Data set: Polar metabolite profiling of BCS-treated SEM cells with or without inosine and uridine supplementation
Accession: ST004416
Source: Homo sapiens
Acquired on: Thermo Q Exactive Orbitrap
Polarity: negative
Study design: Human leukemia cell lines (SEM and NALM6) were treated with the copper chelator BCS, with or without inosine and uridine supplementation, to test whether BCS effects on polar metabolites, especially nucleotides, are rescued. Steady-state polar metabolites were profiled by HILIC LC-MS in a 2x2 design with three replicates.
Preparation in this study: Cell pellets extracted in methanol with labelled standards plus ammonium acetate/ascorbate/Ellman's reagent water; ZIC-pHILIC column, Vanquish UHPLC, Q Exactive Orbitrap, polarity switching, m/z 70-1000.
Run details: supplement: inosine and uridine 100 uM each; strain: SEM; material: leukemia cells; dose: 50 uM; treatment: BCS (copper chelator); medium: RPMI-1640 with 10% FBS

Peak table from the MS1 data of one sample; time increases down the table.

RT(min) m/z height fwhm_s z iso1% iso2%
6.39 243.051 1.2e6 30 - - -
6.39 487.094 4.9e5 20 - - -
6.39 191.012 3.0e5 17 - - -
6.39 214.037 2.1e5 17 - - -
6.39 199.992 1.9e5 16 - - -
6.39 115.078 1.7e5 32 - - -
6.39 458.902 1.4e5 12 - - -
6.39 276.072 1.4e5 6 - - -
6.39 148.995 1.3e5 10 - - -
6.39 602.004 1.2e5 14 - - -
6.39 169.997 1.2e5 8 - - -
6.39 179.036 9.6e4 7 - - -
6.41 217.036 4.4e5 36 - - -
6.41 242.177 3.6e5 43 - - -
6.41 593.117 3.6e5 28 - - -
6.41 297.153 3.0e5 87 - - -
6.41 312.172 2.1e5 86 - - -
6.41 137.026 1.6e5 37 - - -
6.43 88.004 1.2e6 9 - - -
6.43 375.074 8.1e5 16 - - -
6.43 469.083 3.1e5 24 - - -
6.43 394.923 2.2e5 12 - - -
6.43 515.088 2.2e5 24 - - -
6.43 306.967 1.8e5 14 - - -
6.43 459.059 1.6e5 27 - - -
6.43 395.062 1.1e5 8 - - -
6.45 215.020 1.2e6 17 - - -
6.45 405.047 1.1e6 28 - - -
6.45 476.086 1.1e6 17 1 18 17
6.45 320.043 1.0e6 15 - - -
6.45 295.885 3.0e5 23 - - -
6.45 199.171 2.2e5 22 - - -
6.45 212.974 2.1e5 17 - - -
6.45 153.032 2.0e5 67 - - -
6.45 297.883 2.0e5 36 - - -
6.45 440.086 1.8e5 39 - - -
6.45 848.607 1.5e5 32 - - -
6.45 182.996 1.5e5 36 - - -
6.45 530.120 1.4e5 8 - - -
6.45 679.019 1.4e5 15 - - -
6.45 744.556 1.0e5 5 - - -
6.45 657.036 9.8e4 8 - - -
6.45 136.005 8.1e4 8 - - -
6.47 311.169 9.4e5 80 - - -
6.47 523.074 8.8e5 35 - - -
6.47 575.107 7.4e5 12 - - -
6.47 183.031 3.5e5 30 - - -
6.47 504.066 3.4e5 21 - - -
6.47 421.054 3.3e5 16 - - -
6.47 719.037 2.7e5 16 - - -
6.47 109.042 2.4e5 13 - - -
6.47 538.085 1.7e5 15 - - -
6.47 571.076 1.6e5 20 - - -
6.47 474.086 1.2e5 17 - - -
6.47 372.026 1.2e5 8 - - -
6.49 475.089 3.0e5 23 - - -
6.49 531.116 2.8e5 24 - - -
6.49 152.982 1.7e5 29 - - -
6.49 210.983 1.0e5 12 - - -
6.49 605.003 1.0e5 17 - - -
6.49 418.067 1.0e5 7 - - -
6.51 419.065 3.3e5 17 - - -
6.51 574.110 1.7e5 12 - - -
6.51 234.062 1.7e5 15 - - -
6.51 340.204 1.6e5 34 - - -
6.51 335.016 1.5e5 24 - - -
6.51 393.067 1.4e5 9 - - -
6.53 201.041 1.1e6 43 - - -
6.53 479.085 5.6e5 32 - - -
6.53 172.026 5.3e5 35 - - -
6.53 424.053 4.5e5 19 - - -
6.53 212.076 3.9e5 71 - - -
6.53 520.075 2.5e5 14 - - -
6.53 391.068 2.1e5 16 - - -
6.53 217.017 2.0e5 38 - - -
6.53 576.110 1.9e5 16 - - -
6.53 151.997 1.5e5 12 - - -
6.53 475.071 1.4e5 7 - - -
6.53 521.059 1.4e5 16 - - -
6.53 192.041 1.2e5 21 - - -
6.53 96.960 1.0e5 22 - - -
6.53 249.025 1.0e5 21 - - -
6.53 707.144 1.0e5 7 - - -
6.53 365.073 9.7e4 20 - - -
6.53 262.057 9.5e4 9 - - -
6.53 389.017 9.0e4 16 - - -
6.54 505.064 1.2e6 20 1 23 -
6.54 191.057 1.7e5 19 - - -
6.54 394.763 1.4e5 13 - - -
6.54 102.028 1.0e5 14 - - -
6.56 131.036 1.0e6 15 - - -
6.56 257.031 6.1e5 14 - - -
6.56 98.025 2.9e5 46 - - -
6.56 398.058 2.8e5 24 - - -
6.56 229.036 2.1e5 14 - - -
6.56 169.989 2.1e5 8 - - -
6.56 626.953 1.9e5 29 - - -
6.56 202.037 1.7e5 22 - - -
6.56 325.067 1.6e5 21 - - -
6.56 381.989 1.6e5 15 - - -
